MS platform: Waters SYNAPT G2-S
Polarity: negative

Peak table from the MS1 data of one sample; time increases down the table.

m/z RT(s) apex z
459.150 205 1.1e4 -
393.065 205 2.3e3 -
497.189 205 1.8e3 -
245.049 208 9.6e4 -
449.202 208 6.1e3 1
453.175 208 4.7e3 -
498.196 208 2.4e3 -
229.144 208 2.2e3 -
471.183 208 2.0e3 -
197.082 213 7.0e4 -
219.064 213 4.6e4 -
248.096 213 4.3e4 -
153.092 213 1.9e4 -
385.150 213 5.1e3 -
425.181 213 5.0e3 1
141.092 213 4.7e3 -
495.223 213 3.7e3 -
185.082 213 3.6e3 -
287.051 213 3.4e3 -
269.140 213 2.4e3 -
269.150 217 2.5e4 -
387.202 217 4.9e3 -
245.140 217 2.4e3 -
243.124 221 2.3e4 -
207.064 221 9.6e3 -
265.106 221 7.9e3 -
361.150 225 5.1e4 1
383.132 225 1.6e4 1
343.140 225 5.0e3 1
253.106 225 3.2e3 -
171.103 225 2.8e3 -
405.176 225 2.6e3 -
459.151 230 4.3e4 1
481.133 230 1.7e4 -
335.135 230 5.4e3 -
222.975 230 5.1e3 -
283.119 230 4.5e3 -
403.123 230 3.8e3 -
445.208 230 3.0e3 -
447.223 230 2.7e3 1
549.120 230 2.3e3 -
239.130 230 2.3e3 -
263.091 233 5.0e3 -
449.203 233 4.7e3 1
159.103 233 3.4e3 -
197.119 233 3.3e3 -
229.145 233 3.0e3 -
377.145 233 2.9e3 1
289.166 233 2.3e3 -
359.135 237 2.9e4 1
183.103 237 1.8e4 -
427.122 237 1.3e4 1
457.135 237 6.6e3 1
479.117 237 2.9e3 -
495.110 237 2.6e3 -
473.130 237 2.2e3 1
425.145 241 2.6e4 -
217.018 241 1.5e4 -
217.145 241 2.9e3 -
227.129 241 2.7e3 -
245.140 241 2.2e3 -
402.122 245 1.1e4 -
383.171 245 7.6e3 -
401.181 245 5.6e3 -
287.150 245 2.4e3 -
451.158 245 2.2e3 -
325.092 250 5.0e3 -
265.107 250 4.2e3 -
375.166 250 2.8e3 -
187.097 253 3.9e4 1
209.079 253 2.2e4 -
447.186 253 8.2e3 1
425.217 253 8.0e3 -
125.097 253 7.3e3 -
241.108 253 5.7e3 -
396.111 253 5.7e3 1
532.148 253 3.9e3 1
277.067 253 3.4e3 -
469.168 253 2.9e3 -
445.207 253 2.9e3 -
507.146 258 1.3e4 -
219.064 258 8.4e3 -
425.142 258 2.6e3 -
399.129 258 2.5e3 1
179.071 258 1.8e3 -
259.028 261 1.3e4 -
385.185 261 4.4e3 -
433.206 261 3.1e3 -
411.201 261 3.0e3 -
389.090 265 1.1e4 -
455.190 265 7.7e3 -
373.149 265 4.4e3 -
153.092 265 2.9e3 -
183.102 265 1.8e3 -
269.150 270 6.8e5 1
337.137 270 3.2e4 1
251.140 270 1.3e4 -
145.062 270 1.2e4 -
243.123 270 5.3e3 -
389.145 270 3.7e3 -
327.108 270 2.0e3 -
411.127 270 1.8e3 -
345.155 273 3.8e6 1
413.142 273 5.3e4 1
637.293 273 3.7e4 -
485.165 273 1.4e4 -
445.079 273 1.3e4 -
361.150 273 1.0e4 -
368.080 273 6.3e3 -
465.108 273 4.5e3 -
327.144 273 3.8e3 -
444.072 273 3.7e3 -
285.134 273 3.3e3 -
490.077 273 2.3e3 -
405.175 278 5.6e4 1
245.139 278 2.0e4 -
427.157 278 1.1e4 1
495.222 278 6.6e3 -
267.122 278 6.5e3 -
445.206 278 4.2e3 1
431.190 278 3.2e3 -
227.129 278 3.0e3 -
507.147 278 2.5e3 -
201.022 281 1.1e4 -
425.144 281 1.0e4 -
363.165 281 5.4e3 1
385.149 281 3.8e3 1
383.153 281 3.3e3 -
383.132 281 2.0e3 -
425.181 281 1.9e3 -
269.139 286 6.6e3 -
372.111 286 2.8e3 -
345.155 290 1.3e6 1
413.142 290 9.4e4 1
781.284 290 1.3e4 -
481.129 290 1.1e4 1
444.071 290 5.4e3 -
549.115 290 5.2e3 1
383.169 290 4.4e3 -
429.108 290 3.8e3 -
429.195 290 3.1e3 -
403.113 290 2.9e3 -
490.076 290 2.9e3 -
494.054 290 2.9e3 -
617.104 290 2.1e3 -
475.112 290 1.8e3 -
497.094 290 1.8e3 -
389.090 293 5.7e4 1
411.072 293 9.5e3 -
393.238 293 2.1e3 -
225.077 298 1.5e4 -
199.097 298 6.0e3 -
329.070 298 5.3e3 -
137.097 298 1.8e3 -
387.166 301 6.8e3 1
381.137 301 5.6e3 -
513.233 301 2.5e3 -
239.903 301 2.0e3 -
425.181 306 3.4e4 1
493.168 306 7.2e3 -
398.128 306 4.6e3 1
243.124 309 3.4e4 1
477.104 309 3.2e4 1
265.106 309 1.8e4 -
229.018 309 1.5e4 -
199.134 309 1.4e4 -
499.085 309 9.1e3 1
455.156 309 5.2e3 -
361.150 309 4.0e3 1
149.061 309 2.6e3 -
263.129 309 2.4e3 -
333.093 309 2.3e3 -
481.130 309 1.9e3 -
199.098 314 5.1e3 -
145.931 314 2.5e3 -
425.145 314 1.8e3 -
342.102 321 1.5e4 -
174.956 321 4.4e3 1
219.064 321 2.6e3 -
405.177 326 7.2e3 -
383.171 326 5.4e3 -
273.171 326 4.5e3 -
112.986 326 3.5e3 -
248.961 326 2.0e3 -
199.098 329 1.4e4 1
221.080 329 1.0e4 1
409.187 329 6.5e3 1
185.118 329 2.6e3 -
375.165 329 1.9e3 -
439.161 338 5.2e5 1
461.143 338 1.1e5 -
543.281 338 6.6e4 -
473.145 338 3.4e4 1
339.108 338 1.4e4 -
529.130 338 1.2e4 -
467.195 338 4.0e3 -
383.135 338 2.5e3 1
377.181 342 7.1e3 -
155.108 342 5.6e3 -
449.202 342 4.1e3 -
